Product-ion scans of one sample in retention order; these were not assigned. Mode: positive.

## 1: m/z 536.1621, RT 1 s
No.,Mass,intensity
1,149.0449,48
2,167.0554,17
3,221.0840,9
4,223.0635,9
5,225.0433,3
6,239.0949,6
7,281.0510,57
8,299.0616,100
9,326.9651,2
10,341.0174,7
11,344.9763,22
12,355.0713,2
13,359.0284,15
14,415.0363,44
15,503.1061,3

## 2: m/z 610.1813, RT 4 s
No.,Mass,intensity
1,149.0448,15
2,167.0553,7
3,221.0840,25
4,225.0424,2
5,239.0945,16
6,281.0507,10
7,285.0094,27
8,299.0615,20
9,344.9767,5
10,355.0696,100
11,400.9839,8
12,415.0358,9
13,418.9947,8
14,489.0544,2

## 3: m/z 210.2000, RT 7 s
No.,Mass,intensity
1,111.0476,3
2,138.1226,100
3,138.8703,7
4,153.1626,21
5,166.0886,3

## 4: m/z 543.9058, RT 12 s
No.,Mass,intensity
1,169.2093,10
2,187.1218,11
3,367.1391,12
4,371.2887,10
5,389.2696,22
6,396.2336,14
7,403.1092,13
8,406.7795,11
9,437.0338,16
10,438.0613,20
11,444.2756,14
12,445.6707,17
13,463.5104,23
14,464.2321,13
15,467.4939,18
16,480.5656,21
17,481.3480,63
18,483.3343,13
19,484.1641,15
20,485.1372,32
21,487.3857,20
22,488.3751,14
23,491.4729,11
24,499.1159,50
25,500.2210,11
26,501.3748,13
27,502.4818,16
28,508.5087,24
29,509.4637,34
30,512.9167,18
31,516.6057,13
32,525.5816,40
33,526.3832,100
34,527.3423,51
35,532.1971,10
36,536.0956,13

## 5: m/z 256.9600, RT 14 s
No.,Mass,intensity
1,103.1346,21
2,131.1120,16
3,133.1570,15
4,135.1253,9
5,139.1573,10
6,145.1342,16
7,155.1895,48
8,156.0352,12
9,173.2170,100
10,175.1232,8
11,181.1974,37
12,193.1442,10
13,198.0173,9
14,200.0597,15
15,211.2307,61
16,215.1891,30
17,216.1790,34
18,223.1145,11
19,229.2447,32
20,230.1151,21
21,238.2524,77
22,240.2811,76

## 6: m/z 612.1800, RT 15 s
No.,Mass,intensity
1,149.0447,80
2,150.0432,8
3,151.0412,18
4,167.0556,28
5,221.0840,65
6,222.0840,15
7,223.0799,25
8,225.0427,8
9,239.0944,45
10,240.0945,10
11,241.0922,18
12,267.0022,7
13,268.9814,7
14,281.0503,22
15,282.0513,9
16,283.0480,21
17,285.0095,94
18,286.0094,42
19,287.0064,71
20,299.0615,46
21,300.0641,15
22,301.0585,35
23,344.9759,16
24,345.9765,7
25,346.9731,16
26,355.0698,62
27,356.0703,39
28,357.0672,100
29,400.9854,7
30,401.9875,9
31,402.9824,30
32,417.0417,6
33,419.9920,8
34,420.9924,28
35,440.3552,6
36,499.3991,6

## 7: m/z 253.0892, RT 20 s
No.,Mass,intensity
1,113.1394,4
2,123.1286,5
3,133.1353,2
4,136.9172,4
5,138.1729,23
6,139.0503,7
7,141.1567,7
8,147.0883,2
9,152.1441,2
10,153.1689,18
11,154.2027,9
12,175.1716,3
13,179.2120,3
14,181.2246,26
15,182.0310,5
16,193.1143,8
17,195.1834,22
18,196.2394,36
19,197.1115,6
20,207.2370,14
21,209.0977,2
22,217.2524,17
23,225.2810,7
24,234.1399,3
25,235.2928,100

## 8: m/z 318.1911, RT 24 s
No.,Mass,intensity
1,113.0849,17
2,128.0395,13
3,138.0751,4
4,149.9360,4
5,153.9595,8
6,155.1691,22
7,157.0683,51
8,161.0406,3
9,162.1986,7
10,167.2033,11
11,181.1895,11
12,193.1683,5
13,225.1863,6
14,227.1926,7
15,233.0544,5
16,234.0775,6
17,235.0125,5
18,242.2871,4
19,243.2147,18
20,245.0757,7
21,248.0449,4
22,253.7175,3
23,257.2615,4
24,258.2981,16
25,259.1547,12
26,268.1127,5
27,270.0043,6
28,273.2804,34
29,274.3226,6
30,277.1240,12
31,278.1693,5
32,293.1629,3
33,295.1356,7
34,300.2928,58
35,301.2654,100
36,303.2602,3

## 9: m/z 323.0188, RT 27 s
No.,Mass,intensity
1,85.0556,4
2,109.1475,8
3,133.0662,2
4,153.0977,3
5,183.0378,3
6,189.1855,5
7,193.2207,5
8,207.1454,3
9,211.0666,11
10,219.1694,4
11,230.8068,6
12,235.0958,4
13,237.1796,2
14,239.0162,8
15,241.2188,6
16,247.1832,4
17,248.2764,4
18,251.3022,3
19,253.2755,5
20,262.1812,10
21,263.1691,22
22,265.2903,5
23,278.2321,16
24,279.2668,12
25,281.2511,3
26,290.0726,3
27,294.2720,2
28,304.2863,11
29,305.2591,100
30,306.2585,9

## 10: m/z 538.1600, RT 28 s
No.,Mass,intensity
1,96.1176,3
2,108.9408,3
3,149.0449,80
4,150.0436,10
5,151.0417,18
6,167.0556,29
7,168.0545,5
8,169.0519,10
9,221.0841,15
10,223.0653,9
11,225.0412,3
12,225.0592,4
13,227.0364,3
14,239.0932,7
15,281.0509,54
16,282.0518,21
17,283.0482,55
18,299.0617,90
19,300.0622,35
20,301.0588,100
21,318.9800,3
22,341.0193,5
23,342.0211,4
24,343.0162,7
25,344.9778,8
26,345.9771,15
27,346.9739,30
28,357.0648,3
29,359.0296,10
30,360.0288,7
31,361.0257,24
32,415.0368,9
33,416.0377,10
34,417.0346,84
35,470.5581,3
36,505.1053,8

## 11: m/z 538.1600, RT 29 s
No.,Mass,intensity
1,281.1724,8
2,282.1747,5
3,283.1755,11
4,505.2399,37
5,520.1587,6
6,521.3112,100

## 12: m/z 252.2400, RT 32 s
No.,Mass,intensity
1,98.0260,5
2,113.1551,9
3,136.0774,3
4,149.1437,2
5,153.1950,100
6,175.0338,3
7,179.0117,2
8,193.1361,7
9,206.0266,3
10,208.1315,3
11,210.8095,10
12,225.2205,4
13,234.2177,27
14,235.2129,12

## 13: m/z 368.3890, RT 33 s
No.,Mass,intensity
1,85.0821,4
2,104.1107,5
3,119.1240,3
4,160.8497,4
5,166.1729,4
6,177.2119,4
7,179.2157,4
8,193.1570,6
9,197.1780,5
10,199.9776,5
11,240.1910,4
12,241.1734,5
13,250.2307,4
14,251.2072,6
15,255.0802,4
16,270.9212,12
17,279.3002,8
18,281.1827,15
19,284.2214,14
20,288.1742,5
21,294.3334,11
22,305.3380,5
23,308.2793,21
24,309.2968,19
25,310.2186,6
26,323.1974,28
27,323.8865,4
28,325.2296,13
29,326.0655,7
30,327.0282,12
31,332.2620,8
32,338.2619,6
33,340.4066,17
34,350.2441,100
35,351.2592,51
36,353.1369,3

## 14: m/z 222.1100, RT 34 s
No.,Mass,intensity
1,124.1511,9
2,124.9642,6
3,137.1640,6
4,151.1685,9
5,162.0895,7
6,163.1228,12
7,175.0975,4
8,177.0031,10
9,178.2196,100
10,179.9964,21
11,181.1226,18
12,194.0723,6
13,197.0655,8
14,199.9877,11
15,204.1451,66

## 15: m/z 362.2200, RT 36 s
No.,Mass,intensity
1,97.1131,8
2,121.9116,3
3,133.8597,4
4,173.1558,6
5,181.2328,6
6,189.1748,4
7,204.2188,5
8,205.1371,3
9,211.2645,4
10,241.2584,4
11,264.2896,9
12,267.2582,9
13,276.3217,4
14,278.0971,4
15,283.3476,6
16,299.2099,71
17,301.1568,12
18,302.2440,23
19,303.1509,10
20,304.2951,24
21,317.1983,100
22,318.3706,12
23,319.0779,5
24,320.0637,7
25,321.1622,28
26,327.3967,8
27,331.7850,11
28,344.2409,54
29,345.2483,53
30,347.1622,11

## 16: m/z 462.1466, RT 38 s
No.,Mass,intensity
1,123.1071,3
2,269.1868,2
3,341.2054,5
4,359.3689,2
5,381.3396,4
6,399.2887,13
7,403.2447,7
8,417.1906,12
9,418.0041,4
10,419.0579,2
11,425.7157,3
12,426.6523,2
13,444.2185,15
14,445.2624,100
15,446.1586,3
16,453.2419,5

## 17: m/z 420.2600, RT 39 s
No.,Mass,intensity
1,128.1602,6
2,149.0916,6
3,155.1984,7
4,181.2266,5
5,189.0332,7
6,213.1998,8
7,260.1741,6
8,275.1792,17
9,276.2985,18
10,283.2780,6
11,286.1751,6
12,290.2367,7
13,295.9340,7
14,299.2389,19
15,307.2581,7
16,312.2481,8
17,317.3523,9
18,321.1719,20
19,322.2766,8
20,339.4085,10
21,340.1214,9
22,356.4360,7
23,357.3383,37
24,358.2757,12
25,360.2433,16
26,361.1198,10
27,369.0537,18
28,375.3249,17
29,375.9859,18
30,376.9758,14
31,379.1327,12
32,385.4547,40
33,395.1359,5
34,402.1901,95
35,403.3393,100
36,404.0763,6

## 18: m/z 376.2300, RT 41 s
No.,Mass,intensity
1,97.1002,7
2,101.1025,6
3,161.1893,9
4,181.2158,5
5,194.8527,4
6,202.9101,7
7,219.2608,7
8,241.2255,6
9,257.2862,7
10,258.2980,7
11,273.1695,4
12,276.3415,8
13,278.2530,6
14,279.0390,25
15,285.3330,11
16,291.7887,21
17,295.3482,7
18,299.2951,12
19,309.1008,6
20,313.1082,27
21,313.9696,15
22,316.2215,34
23,316.9996,11
24,321.1688,4
25,331.2433,90
26,332.1140,5
27,332.7788,10
28,334.8046,13
29,341.2753,43
30,342.2235,4
31,345.2630,4
32,346.3435,8
33,348.3821,16
34,358.2820,59
35,359.2699,100
36,360.0440,10

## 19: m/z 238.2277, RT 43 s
No.,Mass,intensity
1,82.0358,2
2,124.1202,100
3,126.1242,41
4,133.1360,2
5,138.1803,75
6,139.0963,92
7,139.9469,19
8,141.8588,6
9,156.0325,4
10,159.1585,4
11,160.0421,2
12,167.0696,8
13,178.0701,17
14,180.1846,10
15,181.1902,18
16,181.8634,2
17,192.2215,4
18,195.0499,17
19,197.1260,81
20,198.0554,3
21,202.2090,6
22,203.1922,10
23,210.1588,3
24,214.9279,3
25,221.1532,31

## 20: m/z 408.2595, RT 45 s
No.,Mass,intensity
1,101.0932,8
2,113.0263,12
3,123.0977,12
4,131.0238,4
5,141.0810,8
6,148.0864,4
7,157.1666,6
8,169.2091,4
9,180.1413,7
10,197.1832,4
11,198.9361,4
12,223.2322,6
13,257.1076,9
14,278.2545,26
15,295.2619,5
16,311.3183,8
17,323.2900,5
18,327.2484,7
19,329.3563,6
20,345.2855,14
21,346.1086,4
22,347.0361,7
23,348.1306,13
24,349.1164,9
25,350.1674,14
26,351.4240,13
27,363.2826,75
28,364.2357,9
29,365.1617,5
30,367.1339,6
31,372.6749,9
32,373.3893,8
33,381.2036,5
34,390.3260,100
35,391.2740,43
36,399.8895,10

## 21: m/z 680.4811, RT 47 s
No.,Mass,intensity
1,241.1854,12
2,381.3534,7
3,392.3939,7
4,484.2022,9
5,489.4284,7
6,515.4302,7
7,520.3564,10
8,536.6135,7
9,538.1054,15
10,540.3021,15
11,564.3738,13
12,573.3326,23
13,576.5192,12
14,579.1842,17
15,583.1979,16
16,587.5406,8
17,590.9279,12
18,599.2753,10
19,601.4283,8
20,609.3043,16
21,617.6998,27
22,621.3211,17
23,623.1220,7
24,624.6101,35
25,630.9263,21
26,634.7087,8
27,636.4025,12
28,637.4851,14
29,639.1327,10
30,644.6594,17
31,652.7642,8
32,655.0315,8
33,661.6922,8
34,662.5831,100
35,663.5991,32
36,672.1086,11

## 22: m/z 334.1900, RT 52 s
No.,Mass,intensity
1,79.0896,9
2,97.1240,20
3,99.0691,8
4,100.9552,23
5,109.0787,24
6,111.0731,28
7,113.0948,23
8,139.0690,10
9,152.9638,10
10,167.8830,10
11,171.1175,38
12,179.0962,10
13,183.2189,19
14,193.8112,11
15,208.2411,9
16,211.2144,9
17,213.0792,12
18,215.2034,20
19,229.0565,14
20,241.1851,9
21,245.2486,8
22,257.2552,27
23,267.1942,14
24,271.1867,54
25,272.1441,14
26,273.0935,11
27,274.7209,22
28,289.2069,86
29,290.1281,36
30,291.2471,18
31,292.9557,16
32,299.2318,11
33,307.1332,14
34,316.2216,100
35,317.2068,72
36,332.1871,10

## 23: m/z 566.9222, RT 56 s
No.,Mass,intensity
1,211.1516,8
2,227.2821,11
3,305.0585,9
4,307.2383,10
5,419.2407,13
6,421.4060,11
7,427.1993,32
8,433.0779,8
9,436.4419,8
10,439.5201,17
11,446.2796,11
12,449.0997,11
13,451.3770,12
14,468.9248,15
15,478.2944,7
16,481.3030,10
17,486.5934,23
18,491.2941,13
19,493.3458,11
20,503.4886,16
21,504.4057,30
22,505.2954,7
23,507.1000,73
24,508.1214,11
25,509.2127,9
26,522.2673,17
27,523.2247,13
28,524.0489,15
29,526.0575,42
30,531.3228,14
31,537.3256,23
32,540.9537,12
33,545.6207,10
34,548.6088,50
35,549.3698,100
36,550.1987,15

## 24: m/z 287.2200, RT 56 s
No.,Mass,intensity
1,128.9541,7
2,160.9771,5
3,177.0674,100
4,178.0686,3
5,224.9655,7
6,264.7534,3

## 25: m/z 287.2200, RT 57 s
No.,Mass,intensity
1,78.9441,9
2,97.1134,16
3,123.1667,8
4,131.1220,5
5,155.1218,10
6,163.1904,5
7,168.9847,3
8,171.2057,27
9,177.0312,90
10,187.1302,5
11,188.1887,3
12,189.2059,16
13,197.0415,7
14,202.0545,3
15,222.1166,8
16,225.2042,6
17,227.2235,32
18,241.2917,33
19,241.9521,4
20,246.0558,29
21,246.7962,3
22,251.0861,12
23,259.1732,18
24,261.2734,3
25,269.2289,100
26,270.1358,70
27,271.0352,9

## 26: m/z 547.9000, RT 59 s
No.,Mass,intensity
1,135.1400,14
2,195.2094,10
3,232.1922,12
4,251.2748,12
5,261.2655,17
6,269.2107,12
7,289.2818,10
8,308.1136,11
9,362.9314,12
10,393.0525,10
11,396.7479,15
12,401.8038,18
13,407.1877,12
14,408.1873,17
15,425.4417,11
16,427.3452,22
17,435.6767,11
18,443.3892,25
19,445.1805,12
20,447.3728,12
21,449.6999,26
22,450.3149,19
23,459.3259,16
24,461.2294,22
25,485.4521,68
26,487.4695,57
27,488.2474,21
28,502.4303,18
29,503.1450,24
30,504.3073,25
31,505.3621,18
32,511.5065,22
33,513.3972,24
34,529.8326,100
35,530.7778,64
36,531.5089,22

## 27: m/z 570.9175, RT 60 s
No.,Mass,intensity
1,281.3287,28
2,303.2796,18
3,370.4513,13
4,371.3898,24
5,380.4438,22
6,383.4507,15
7,395.1525,13
8,420.2841,17
9,421.4543,17
10,431.4254,19
11,441.4520,20
12,471.6719,17
13,473.3857,20
14,481.3238,19
15,483.3459,14
16,490.5304,13
17,498.2283,13
18,508.9688,30
19,510.4984,18
20,511.2911,100
21,512.1780,19
22,513.2889,58
23,514.2234,13
24,525.2335,27
25,526.2919,66
26,527.0746,33
27,529.3786,21
28,530.2148,45
29,534.4567,13
30,535.8221,51
31,542.3572,20
32,552.2652,16
33,552.9368,61
34,553.6172,88
35,554.4750,90
36,562.0975,23

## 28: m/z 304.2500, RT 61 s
No.,Mass,intensity
1,102.0454,14
2,169.1392,32
3,171.1628,25
4,176.0686,14
5,185.1293,20
6,201.9252,6
7,209.2300,6
8,215.2752,9
9,215.9026,5
10,219.0951,12
11,219.8454,23
12,223.1770,7
13,233.2174,3
14,244.1669,29
15,259.1287,46
16,260.3209,81
17,264.0046,12
18,269.2882,27
19,276.8438,5
20,287.3467,100

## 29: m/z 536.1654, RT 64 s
No.,Mass,intensity
1,149.0447,44
2,167.0553,19
3,221.0841,10
4,223.0632,9
5,225.0424,3
6,239.0945,6
7,281.0509,52
8,299.0615,100
9,326.9645,3
10,341.0174,7
11,344.9759,21
12,355.0686,3
13,359.0281,16
14,415.0359,43
15,503.1065,2

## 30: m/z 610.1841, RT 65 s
No.,Mass,intensity
1,149.0448,16
2,167.0554,5
3,221.0842,24
4,225.0433,2
5,239.0947,16
6,281.0511,12
7,285.0095,30
8,299.0616,22
9,344.9769,5
10,355.0698,100
11,373.0800,2
12,400.9843,11
13,415.0364,10
14,418.9954,8
15,489.0573,2

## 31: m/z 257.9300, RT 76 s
No.,Mass,intensity
1,126.1197,8
2,152.1531,7
3,173.8747,8
4,181.1182,8
5,195.1788,10
6,207.0986,8
7,215.0532,7
8,257.9324,100

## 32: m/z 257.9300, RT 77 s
No.,Mass,intensity
1,54.0728,2
2,95.0931,2
3,131.1297,3
4,138.1245,5
5,139.1725,6
6,140.1250,6
7,151.1627,5
8,158.1791,8
9,184.1806,4
10,185.2367,2
11,197.0729,6
12,198.2126,14
13,200.1045,8
14,213.0686,21
15,217.1726,29
16,229.2180,5
17,241.2683,100

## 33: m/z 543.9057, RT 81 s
No.,Mass,intensity
1,243.3055,10
2,313.1893,9
3,325.3291,8
4,339.2706,8
5,344.3746,10
6,355.3706,12
7,369.3182,15
8,373.2844,14
9,397.0016,7
10,404.3658,31
11,405.3748,19
12,417.1697,9
13,438.6988,20
14,442.3971,9
15,445.2390,26
16,446.2772,23
17,449.6681,21
18,455.4282,16
19,457.5215,10
20,462.5558,20
21,463.5520,26
22,470.2675,8
23,481.2841,37
24,482.3361,23
25,483.2223,25
26,484.4319,33
27,485.5688,35
28,498.7797,19
29,500.0335,58
30,508.2319,20
31,513.1251,23
32,516.2646,27
33,525.4484,87
34,526.4254,70
35,527.3394,100
36,535.4378,11

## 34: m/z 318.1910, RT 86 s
No.,Mass,intensity
1,102.0921,2
2,108.0202,5
3,110.0360,3
4,127.1548,2
5,139.0244,6
6,157.2038,11
7,169.8519,3
8,209.1684,5
9,236.1364,4
10,255.2600,6
11,258.1659,21
12,259.2787,5
13,260.0395,3
14,261.1959,14
15,275.1780,4
16,276.0700,4
17,277.1962,5
18,278.3308,8
19,283.2493,19
20,287.1819,6
21,292.0901,3
22,300.2865,36
23,301.2876,100

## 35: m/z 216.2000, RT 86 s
No.,Mass,intensity
1,156.1043,5
2,162.8463,4
3,184.1075,4
4,188.0695,5
5,188.2035,4
6,192.9100,7
7,193.0009,5
8,198.1852,100

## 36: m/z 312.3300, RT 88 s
No.,Mass,intensity
1,95.1123,3
2,109.0234,12
3,133.0309,4
4,141.1849,4
5,163.0049,7
6,166.2169,6
7,169.2029,6
8,179.0968,2
9,196.8260,3
10,215.1927,11
11,226.9246,6
12,233.1713,13
13,236.2851,11
14,238.1389,6
15,241.0215,3
16,249.1594,4
17,250.2286,3
18,252.2118,23
19,255.2234,10
20,266.3121,5
21,267.3242,29
22,268.2499,24
23,271.2098,18
24,276.3384,35
25,277.2951,12
26,285.2835,4
27,294.3493,100
28,295.0976,13
29,296.2885,4
30,299.7496,3

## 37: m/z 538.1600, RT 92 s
No.,Mass,intensity
1,123.9983,3
2,149.0447,69
3,150.0436,10
4,151.0415,18
5,167.0550,22
6,168.0536,5
7,169.0522,6
8,180.2026,2
9,221.0838,11
10,223.0671,7
11,225.0586,9
12,239.0945,6
13,254.8653,3
14,281.0511,43
15,282.0516,21
16,283.0479,54
17,293.1267,2
18,299.0614,82
19,300.0623,41
20,301.0585,100
21,328.9659,4
22,334.9690,2
23,343.0148,8
24,344.9746,8
25,345.9756,7
26,346.9737,27
27,359.0289,10
28,361.0254,19
29,415.0349,10
30,416.0350,9
31,417.0342,76
32,505.1010,7

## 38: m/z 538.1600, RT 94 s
No.,Mass,intensity
1,281.1395,7
2,282.1273,6
3,283.2046,14
4,504.5975,4
5,505.2682,42
6,520.5331,8
7,521.2952,100

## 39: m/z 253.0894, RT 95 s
No.,Mass,intensity
1,133.0949,2
2,154.1927,8
3,155.1987,5
4,156.1523,2
5,167.0871,5
6,175.1641,2
7,179.0695,3
8,193.2419,10
9,207.2551,5
10,208.0688,3
11,209.0513,4
12,212.0906,2
13,235.2371,100
14,236.2563,34
15,237.0732,4

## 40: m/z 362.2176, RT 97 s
No.,Mass,intensity
1,123.1042,2
2,135.0337,2
3,149.1122,27
4,195.1348,2
5,204.2590,3
6,210.0119,4
7,238.0734,2
8,244.7574,2
9,247.1223,100
10,261.1628,4
11,262.0384,3
12,265.3098,17
13,266.2032,4
14,275.9130,2
15,283.3322,3
16,299.2992,8
17,300.2669,7
18,301.1023,2
19,303.1654,10
20,304.1783,2
21,305.1436,9
22,307.0222,3
23,317.6919,9
24,318.3615,3
25,319.2047,2
26,320.1218,10
27,321.1974,4
28,328.3015,6
29,333.4096,4
30,345.3632,50
31,346.2302,16

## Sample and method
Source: Homo sapiens
Acquired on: LTQ Orbitrap Velos
Preparation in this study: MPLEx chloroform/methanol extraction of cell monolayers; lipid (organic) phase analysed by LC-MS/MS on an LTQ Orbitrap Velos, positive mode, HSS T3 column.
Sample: material: primary human airway epithelial cells; treatment: mock infection; time: 48 h; method: lipidomics LC-MS/MS positive mode, HSS T3 column, LTQ Orbitrap Velos
Study: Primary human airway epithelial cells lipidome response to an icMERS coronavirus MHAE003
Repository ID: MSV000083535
